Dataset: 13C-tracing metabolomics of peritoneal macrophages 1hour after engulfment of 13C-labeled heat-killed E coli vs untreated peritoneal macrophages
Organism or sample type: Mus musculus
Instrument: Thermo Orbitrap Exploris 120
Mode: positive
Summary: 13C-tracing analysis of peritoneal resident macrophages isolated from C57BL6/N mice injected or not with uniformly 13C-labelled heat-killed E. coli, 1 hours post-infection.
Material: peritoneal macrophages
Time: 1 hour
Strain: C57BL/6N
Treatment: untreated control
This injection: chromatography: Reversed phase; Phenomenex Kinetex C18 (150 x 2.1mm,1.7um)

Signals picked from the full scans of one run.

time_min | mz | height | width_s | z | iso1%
1.91 | 165.209 | 1.2e5 | 2 | - | -
1.91 | 268.063 | 1.2e5 | 2 | - | -
1.91 | 200.237 | 1.2e5 | 1 | - | -
1.91 | 165.711 | 1.1e5 | 2 | - | -
1.91 | 233.078 | 1.1e5 | 1 | - | -
1.91 | 112.967 | 9.8e4 | 15 | - | -
1.91 | 353.145 | 9.6e4 | 1 | - | -
1.91 | 111.969 | 9.2e4 | 11 | - | -
1.91 | 183.988 | 7.7e4 | 12 | - | -
1.91 | 378.242 | 7.2e4 | 6 | - | -
1.91 | 391.778 | 7.1e4 | 5 | - | -
1.91 | 179.107 | 6.2e4 | 12 | - | -
1.91 | 109.524 | 5.7e4 | 8 | - | -
1.92 | 97.515 | 3.6e5 | 15 | - | -
1.92 | 510.392 | 1.4e5 | 5 | - | -
1.92 | 149.023 | 1.4e5 | 2 | - | -
1.92 | 158.986 | 1.2e5 | 16 | - | -
1.92 | 187.227 | 9.6e4 | 2 | - | -
1.92 | 205.060 | 8.9e4 | 1 | - | -
1.92 | 186.726 | 7.8e4 | 1 | - | -
1.92 | 155.994 | 7.4e4 | 11 | - | -
1.92 | 439.230 | 6.5e4 | 3 | - | -
1.92 | 77.999 | 1.6e5 | 11 | - | -
1.92 | 309.652 | 1.3e5 | 4 | - | -
1.92 | 219.195 | 1.2e5 | 3 | - | -
1.92 | 195.102 | 7.0e4 | 10 | - | -
1.92 | 401.246 | 6.1e4 | 2 | - | -
1.92 | 239.125 | 5.7e4 | 1 | - | -
1.93 | 160.043 | 9.5e5 | 2 | - | -
1.93 | 357.088 | 5.6e5 | 2 | 1 | 18
1.93 | 289.138 | 3.3e5 | 4 | 2 | 42
1.93 | 89.008 | 1.9e5 | 72 | - | -
1.93 | 295.152 | 1.6e5 | 3 | - | -
1.93 | 236.043 | 1.2e5 | 1 | - | -
1.93 | 215.530 | 1.1e5 | 1 | - | -
1.93 | 381.188 | 8.7e4 | 11 | - | -
1.93 | 386.290 | 8.0e4 | 1 | - | -
1.93 | 99.512 | 9.1e5 | 9 | - | -
1.93 | 176.071 | 6.1e5 | 2 | 1 | 11
1.93 | 504.307 | 3.8e5 | 4 | 1 | 24
1.93 | 156.991 | 2.3e5 | 17 | - | -
1.93 | 767.928 | 9.0e4 | 5 | - | -
1.93 | 200.165 | 8.3e4 | 1 | - | -
1.93 | 471.246 | 7.0e4 | 7 | - | -
1.93 | 397.238 | 5.9e4 | 7 | - | -
1.93 | 111.519 | 2.2e5 | 15 | - | -
1.93 | 290.269 | 1.8e5 | 2 | - | -
1.93 | 301.285 | 1.6e5 | 1 | - | -
1.93 | 112.520 | 1.6e5 | 8 | - | -
1.93 | 814.985 | 1.4e5 | 10 | - | -
1.93 | 271.274 | 1.3e5 | 1 | - | -
1.93 | 384.296 | 1.1e5 | 1 | - | -
1.93 | 285.290 | 1.0e5 | 1 | - | -
1.93 | 385.183 | 1.0e5 | 2 | - | -
1.93 | 464.314 | 8.2e4 | 6 | - | -
1.93 | 181.122 | 7.0e4 | 14 | - | -
1.93 | 323.146 | 6.8e4 | 9 | - | -
1.93 | 369.188 | 5.7e4 | 9 | - | -
1.94 | 266.173 | 5.2e5 | 2 | - | -
1.94 | 526.314 | 2.9e5 | 12 | - | -
1.94 | 389.251 | 2.5e5 | 2 | - | -
1.94 | 135.081 | 2.3e5 | 2 | - | -
1.94 | 367.173 | 2.3e5 | 2 | - | -
1.94 | 367.269 | 1.7e5 | 2 | - | -
1.94 | 130.522 | 1.4e5 | 14 | - | -
1.94 | 318.300 | 1.2e5 | 1 | - | -
1.94 | 394.242 | 1.0e5 | 11 | - | -
1.94 | 362.217 | 9.2e4 | 2 | - | -
1.94 | 280.137 | 8.7e4 | 1 | - | -
1.94 | 625.519 | 8.6e4 | 12 | - | -
1.94 | 117.960 | 8.5e4 | 18 | - | -
1.94 | 221.115 | 8.5e4 | 3 | - | -
1.94 | 415.232 | 7.6e4 | 1 | - | -
1.94 | 455.225 | 7.3e4 | 1 | - | -
1.94 | 249.221 | 7.0e4 | 2 | - | -
1.94 | 227.164 | 6.3e4 | 9 | - | -
1.94 | 652.383 | 6.3e4 | 12 | - | -
1.94 | 244.191 | 1.1e6 | 2 | 1 | 15
1.94 | 109.023 | 5.9e5 | 15 | - | -
1.94 | 186.222 | 3.3e5 | 2 | - | -
1.94 | 760.934 | 1.0e5 | 11 | - | -
1.94 | 288.253 | 1.0e5 | 2 | - | -
1.94 | 152.995 | 1.0e5 | 18 | - | -
1.94 | 144.138 | 9.9e4 | 2 | - | -
1.94 | 120.026 | 9.8e4 | 10 | - | -
1.94 | 399.740 | 9.1e4 | 12 | - | -
1.94 | 657.235 | 8.8e4 | 9 | - | -
1.94 | 153.993 | 8.7e4 | 12 | - | -
1.94 | 421.772 | 7.2e4 | 5 | - | -
1.94 | 500.277 | 7.0e4 | 1 | - | -
1.94 | 181.159 | 6.0e4 | 3 | - | -
1.95 | 109.522 | 6.1e5 | 14 | - | -
1.95 | 151.112 | 3.2e5 | 2 | - | -
1.95 | 400.265 | 3.1e5 | 10 | - | -
1.95 | 369.264 | 3.0e5 | 2 | - | -
1.95 | 443.241 | 2.8e5 | 2 | - | -
1.95 | 175.169 | 2.5e5 | 2 | - | -
1.95 | 171.149 | 2.3e5 | 47 | - | -
1.95 | 272.258 | 1.6e5 | 2 | - | -
1.95 | 813.548 | 1.4e5 | 16 | 1 | 72
1.95 | 91.505 | 1.4e5 | 8 | - | -
1.95 | 250.619 | 1.3e5 | 2 | - | -
1.95 | 369.225 | 1.1e5 | 11 | - | -
1.95 | 157.159 | 9.4e4 | 2 | - | -
1.95 | 351.178 | 6.7e4 | 8 | - | -
1.95 | 327.180 | 6.5e4 | 2 | - | -
1.95 | 810.528 | 6.3e4 | 6 | - | -
1.95 | 422.311 | 6.6e5 | 2 | 1 | 26
1.95 | 111.522 | 4.2e5 | 13 | - | -
1.95 | 391.284 | 2.6e5 | 10 | - | -
1.95 | 230.106 | 1.9e5 | 2 | - | -
1.95 | 200.237 | 1.7e5 | 2 | - | -
1.95 | 207.018 | 1.5e5 | 13 | - | -
1.95 | 311.222 | 1.1e5 | 15 | - | -
1.95 | 384.289 | 1.0e5 | 1 | - | -
1.95 | 438.298 | 7.9e4 | 9 | - | -
1.95 | 450.343 | 7.8e4 | 1 | - | -
1.95 | 114.017 | 7.2e4 | 6 | - | -
1.95 | 399.266 | 6.9e4 | 6 | - | -
1.96 | 184.986 | 4.4e5 | 16 | - | -
1.96 | 130.533 | 3.6e5 | 14 | - | -
1.96 | 366.139 | 2.2e5 | 9 | - | -
1.96 | 393.740 | 2.1e5 | 9 | - | -
1.96 | 759.930 | 2.0e5 | 8 | - | -
1.96 | 115.964 | 1.7e5 | 19 | - | -
1.96 | 434.305 | 1.7e5 | 9 | 2 | 75
1.96 | 316.660 | 1.5e5 | 2 | - | -
1.96 | 388.306 | 1.4e5 | 1 | - | -
1.96 | 922.600 | 1.0e5 | 1 | - | -
1.96 | 112.518 | 9.9e4 | 10 | - | -
1.96 | 83.086 | 8.1e4 | 2 | - | -
1.96 | 512.394 | 7.8e4 | 2 | - | -
1.96 | 703.612 | 6.4e4 | 8 | - | -
1.96 | 344.280 | 4.2e5 | 2 | 1 | 27
1.96 | 339.289 | 3.9e5 | 4 | 1 | 25
1.96 | 288.290 | 3.4e5 | 2 | - | -
1.96 | 245.211 | 2.1e5 | 5 | - | -
1.96 | 304.285 | 1.1e5 | 2 | - | -
1.96 | 306.152 | 7.0e4 | 1 | - | -
1.96 | 241.144 | 5.8e4 | 5 | - | -
1.97 | 296.146 | 5.3e5 | 2 | 2 | 33
1.97 | 599.319 | 3.3e5 | 3 | 1 | 28
1.97 | 99.014 | 2.7e5 | 5 | - | -
1.97 | 219.195 | 1.8e5 | 1 | - | -
1.97 | 581.309 | 1.5e5 | 2 | - | -
1.97 | 815.487 | 1.3e5 | 9 | - | -
1.97 | 422.743 | 9.0e4 | 6 | - | -
1.97 | 239.164 | 8.5e4 | 8 | - | -
1.97 | 185.154 | 8.5e4 | 1 | - | -
1.97 | 256.264 | 8.4e4 | 16 | - | -
1.97 | 178.991 | 7.7e4 | 16 | - | -
1.97 | 527.296 | 6.4e4 | 3 | - | -
1.97 | 230.248 | 1.0e6 | 2 | 1 | 18
1.97 | 131.534 | 6.0e5 | 10 | - | -
1.97 | 214.253 | 4.8e5 | 2 | - | -
1.97 | 227.201 | 4.4e5 | 2 | 1 | 19
1.97 | 627.535 | 1.8e5 | 12 | - | -
1.97 | 508.340 | 1.7e5 | 3 | - | -
1.97 | 110.519 | 1.7e5 | 10 | - | -
1.97 | 215.164 | 1.5e5 | 3 | - | -
1.97 | 760.432 | 1.4e5 | 12 | - | -
1.97 | 621.301 | 1.3e5 | 3 | - | -
1.97 | 385.834 | 1.3e5 | 11 | - | -
1.97 | 388.342 | 1.1e5 | 8 | - | -
1.97 | 213.110 | 1.1e5 | 2 | - | -
1.97 | 209.013 | 9.6e4 | 7 | - | -
1.97 | 255.159 | 6.8e4 | 6 | - | -
1.97 | 610.335 | 5.6e4 | 3 | - | -
1.97 | 90.507 | 3.2e5 | 15 | - | -
1.97 | 113.017 | 2.9e5 | 9 | - | -
1.97 | 838.560 | 2.2e5 | 18 | 1 | 54
1.97 | 837.548 | 2.0e5 | 18 | - | -
1.97 | 298.274 | 1.8e5 | 2 | - | -
1.97 | 358.228 | 1.6e5 | 1 | - | -
1.97 | 351.312 | 6.0e4 | 3 | - | -
1.98 | 399.764 | 5.8e5 | 12 | 1 | 41
1.98 | 197.154 | 1.5e5 | 7 | - | -
1.98 | 348.326 | 8.5e4 | 2 | - | -
1.98 | 885.549 | 8.4e4 | 11 | - | -
1.98 | 435.306 | 7.2e4 | 5 | - | -
1.98 | 179.143 | 6.1e4 | 1 | - | -
1.98 | 705.584 | 9.4e5 | 4 | - | -
1.98 | 139.988 | 2.8e5 | 12 | - | -
1.98 | 214.180 | 1.9e5 | 2 | - | -
1.98 | 690.563 | 1.4e5 | 13 | - | -
1.98 | 406.748 | 1.3e5 | 17 | - | -
1.98 | 418.748 | 1.1e5 | 8 | - | -
1.98 | 336.780 | 9.1e4 | 7 | - | -
1.98 | 228.269 | 8.5e4 | 1 | - | -
1.98 | 153.127 | 6.9e4 | 7 | - | -
1.99 | 790.560 | 7.2e5 | 17 | 1 | 48
1.99 | 227.164 | 5.0e5 | 2 | 1 | 14
1.99 | 365.277 | 4.3e5 | 2 | 1 | 29
1.99 | 762.529 | 3.5e5 | 13 | 1 | 43
1.99 | 246.152 | 3.3e5 | 2 | - | -
1.99 | 209.154 | 2.8e5 | 2 | - | -
1.99 | 186.131 | 2.6e5 | 8 | - | -
1.99 | 447.293 | 1.8e5 | 2 | - | -
1.99 | 442.338 | 1.6e5 | 1 | - | -
1.99 | 423.289 | 1.4e5 | 2 | - | -
